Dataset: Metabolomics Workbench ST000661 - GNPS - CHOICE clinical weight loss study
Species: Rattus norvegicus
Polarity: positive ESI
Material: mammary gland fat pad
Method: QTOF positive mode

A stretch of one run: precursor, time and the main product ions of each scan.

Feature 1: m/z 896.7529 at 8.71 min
896.7479 100
551.5041 21
589.4829 19
878.7255 10
721.5981 8
845.7214 6
467.3723 6
605.4791 4
616.4947 4
614.4838 3
615.4920 3
505.3882 2
277.2169 2
602.5200 2
796.6451 2
601.5135 1
313.2729 1
613.4823 1
561.4854 1
893.9041 1
506.3948 1
861.7219 1

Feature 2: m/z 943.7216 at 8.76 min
943.7264 100
783.6100 34
771.6097 19
831.6307 15
797.6278 12
933.7183 5
817.6165 4
925.7253 2
813.6166 1

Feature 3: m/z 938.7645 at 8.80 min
938.7615 100
577.5194 25
493.3888 12
467.3738 11
539.3940 5
505.3893 4
513.3787 3
553.4100 3
527.3928 3
812.6599 2
313.2737 2
479.3730 2
826.6758 2
339.2910 2
463.3794 2
935.7870 1
565.4095 1
437.3616 1
519.4042 1
509.3840 1
155.1074 1

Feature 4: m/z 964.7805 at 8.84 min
964.7802 100
603.5347 31
493.3892 20
505.3886 6
539.3935 6
553.4100 5
339.2903 4
503.3724 4
577.5197 4
491.3724 3
579.5320 3
507.4052 3
519.4042 3
565.4081 3
531.4045 2
463.3775 2
495.4031 2
838.6769 2
852.6934 2
535.4005 2
265.2532 2
665.4967 2

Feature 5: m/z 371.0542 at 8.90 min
355.0700 100
266.9995 79
195.0358 37
371.0545 32
73.0498 23
116.9694 20
250.9674 17
281.0510 13
329.0064 9
285.0110 7
265.0212 6
268.9492 5

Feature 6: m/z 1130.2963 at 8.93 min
1130.2949 100
371.1022 23
355.0707 21
445.1208 16
429.0894 12
341.0186 7
281.0512 5
519.1394 4
266.9997 3
503.1082 3
297.0823 1
415.0329 1

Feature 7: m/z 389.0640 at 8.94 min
195.0376 100
116.9699 37
371.0555 15
389.0673 5
134.9803 5

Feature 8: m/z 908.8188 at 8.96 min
873.7410 100
617.5078 64
577.5163 53
579.5223 52
578.5190 49
857.7404 43
591.4952 36
855.7289 34
616.4966 32
635.5164 26
891.7469 20
615.4910 15
590.4843 14
634.5059 14
494.3941 14
890.7566 12
599.5035 12
576.5003 11
589.4810 11
592.4944 10
609.5048 10
891.7023 9

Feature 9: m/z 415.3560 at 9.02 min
415.3606 100
151.0760 58
177.0921 27
355.0721 24
191.1068 22
205.1212 18
397.3561 8
165.0888 6
266.9970 5
149.1000 5
176.0858 4
123.0823 4
73.0489 4
219.1398 3
326.9655 3
400.3296 3
387.3473 2
201.1256 2

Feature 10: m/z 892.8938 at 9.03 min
563.5031 100
857.7276 65
615.4968 54
841.7283 53
575.4664 45
874.7463 20
601.4810 20
839.7128 19
599.5016 18
589.4828 16
619.4938 15
277.2169 15
559.4713 14
605.4714 12
875.7545 10
577.5118 8
261.2211 8
823.7183 7
565.5194 7
585.4855 6
573.4860 6
603.5042 6

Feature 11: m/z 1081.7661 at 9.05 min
1081.7723 100
195.0366 36
812.6509 11
196.0408 5
605.5425 5
116.9669 4
900.7041 4
1078.3643 3
606.5397 3
1021.7121 3
972.7719 3
826.6929 2
849.6653 2
843.6410 2

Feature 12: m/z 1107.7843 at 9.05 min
1107.7754 100
195.0358 74
1089.7686 16
116.9681 6

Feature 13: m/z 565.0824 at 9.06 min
371.0549 100
195.0361 27
329.0096 14
565.0814 6
310.9981 6
268.9492 4

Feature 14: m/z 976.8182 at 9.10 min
976.8174 100
631.5646 11
801.6619 10
615.5001 9
925.7869 8
643.5280 7
603.5386 3
491.3747 2
659.5247 2
519.4044 2
559.4323 2
907.7682 2
923.7644 1
958.7950 1
631.4922 1
521.4229 1
940.7595 1
941.7881 1
645.5438 1
577.5216 1
641.5136 1
629.5484 1

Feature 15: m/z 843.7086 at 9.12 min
843.7066 100
615.4986 59
549.4885 57
587.4675 40
561.4517 39
277.2171 38
589.4827 33
151.1126 2

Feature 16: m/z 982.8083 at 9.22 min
982.8062 100
931.7726 25
601.5191 22
947.7667 17
665.5151 9
929.7551 9
964.7977 5
649.5262 5
653.5449 4
603.5316 4
339.2923 3
651.5320 3
615.4977 3
847.6929 2
667.5256 2
847.6686 2
602.5179 2
329.2504 2
681.5057 1
629.5484 1
599.4926 1
667.5519 1

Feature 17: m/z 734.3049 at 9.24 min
184.0768 100
475.3661 47
184.0665 22
264.2821 9

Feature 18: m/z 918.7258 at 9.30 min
918.7259 100
883.7679 55
601.5146 29
603.5312 23
619.5282 16
901.7825 11
617.5092 11
602.5223 6
599.5024 6
615.4954 6
600.5048 5
339.2904 4
618.5148 4
621.5330 4
865.7552 4
605.5402 4
604.5313 3
620.5244 3
882.7590 3

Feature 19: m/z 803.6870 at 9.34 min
803.6779 100
785.5858 19
785.7449 12
786.6149 6
533.4183 6
529.3859 5
786.6399 5
184.0721 5
785.7897 4
521.4177 4
577.5263 4
785.5391 3
551.5182 3
785.6375 3
59.0660 3
614.5235 3
578.5390 3
262.2520 3
184.0873 2
264.2671 2
586.4759 2
578.5117 2

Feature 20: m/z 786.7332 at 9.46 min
786.7350 100
184.0744 88
521.4571 45
439.3799 42
549.4873 38
493.4256 37
465.3972 24
467.4104 19
495.4398 7
768.6706 6
265.2548 6
577.5297 5
506.4944 5
268.2675 5
769.6381 5
575.5076 5
250.2545 4
768.5694 4
601.5309 4

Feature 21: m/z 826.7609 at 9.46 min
808.7570 100
505.4244 94
599.5026 57
826.7617 54
808.5828 53
517.4233 46
529.4231 45
519.4409 34
597.4855 30
623.5026 27
262.2529 26
809.6678 25
184.0744 24
528.5103 19
744.6224 17
337.2750 14
601.5147 9
264.2719 9
522.5298 9
263.2344 7
627.5385 6
553.4289 6

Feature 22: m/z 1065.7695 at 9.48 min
1065.7777 100
605.5499 53
195.0354 47
599.5022 23
617.5104 21
615.4952 20
601.5179 15
603.5242 7
883.7741 7
277.2184 7
341.3027 6
865.7551 5
603.5486 5
261.2247 4
116.9692 4
633.5080 4
627.5342 4
259.2051 4
934.7888 3
339.2881 3
527.4750 3
883.8051 2

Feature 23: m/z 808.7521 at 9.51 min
577.5188 100
549.4875 24
551.5037 20
605.5486 8
184.0736 7
523.4700 7
791.6824 6
535.4358 5

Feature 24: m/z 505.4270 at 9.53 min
505.4273 100
400.9821 26
489.0636 8
445.1172 8
73.0515 8
169.1645 7
341.0540 6
281.0547 5
445.3628 5
147.0646 5
81.0723 4
149.0479 3
282.0488 3
79.0594 2
283.0463 2
401.0457 2
384.9448 2
283.0625 1
263.2399 1

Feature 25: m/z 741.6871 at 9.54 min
467.4013 100
468.4042 96
580.5267 87
552.5008 64
440.3786 63
579.5263 56
466.3974 56
441.3832 55
439.3721 51
442.3886 44
600.5124 29
495.4302 29
608.5552 29
524.4612 28
551.4943 27
465.3936 26
438.3648 23
523.4617 23
554.5169 21
553.5088 20
496.4293 20
470.4091 18

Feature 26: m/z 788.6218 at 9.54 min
467.4089 100
491.4103 54
599.5041 53
575.5026 51
515.4092 32
771.6481 30
184.0741 23
521.4562 18
603.5310 17
549.4862 15
601.5191 15
489.3956 12
287.2358 10
487.3772 10
203.1792 8
543.4389 8
313.2716 7
269.2285 7
545.4550 6
493.4224 6
627.5349 6
753.6451 6

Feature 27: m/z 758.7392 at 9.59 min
758.7385 100
264.2693 42
502.4986 27
184.0737 5
280.2645 2

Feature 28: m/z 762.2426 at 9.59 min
264.2690 100
758.7355 31
502.4924 31
184.0739 15
280.2638 7
266.2730 7
265.2806 5

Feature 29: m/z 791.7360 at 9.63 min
602.5219 100
494.4280 88
492.4130 75
493.4250 61
491.4095 49
518.4286 35
576.5061 33
601.5181 32
574.4909 30
774.6671 25
520.4435 20
517.4247 18
604.5370 13
546.4589 12
575.5024 12
573.4865 11
519.4396 10
496.4437 10
548.4731 8
495.4395 6
490.3954 5
545.4553 5

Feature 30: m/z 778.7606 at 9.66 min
481.4260 100
561.4883 71
519.4413 68
575.5037 44
505.4258 38
589.5195 36
479.4100 30
533.4568 26
491.4104 25
547.4719 24
507.4413 15
493.4253 12
603.5341 8
263.2377 7
535.4722 5
522.5241 5
521.4567 5
761.6646 5
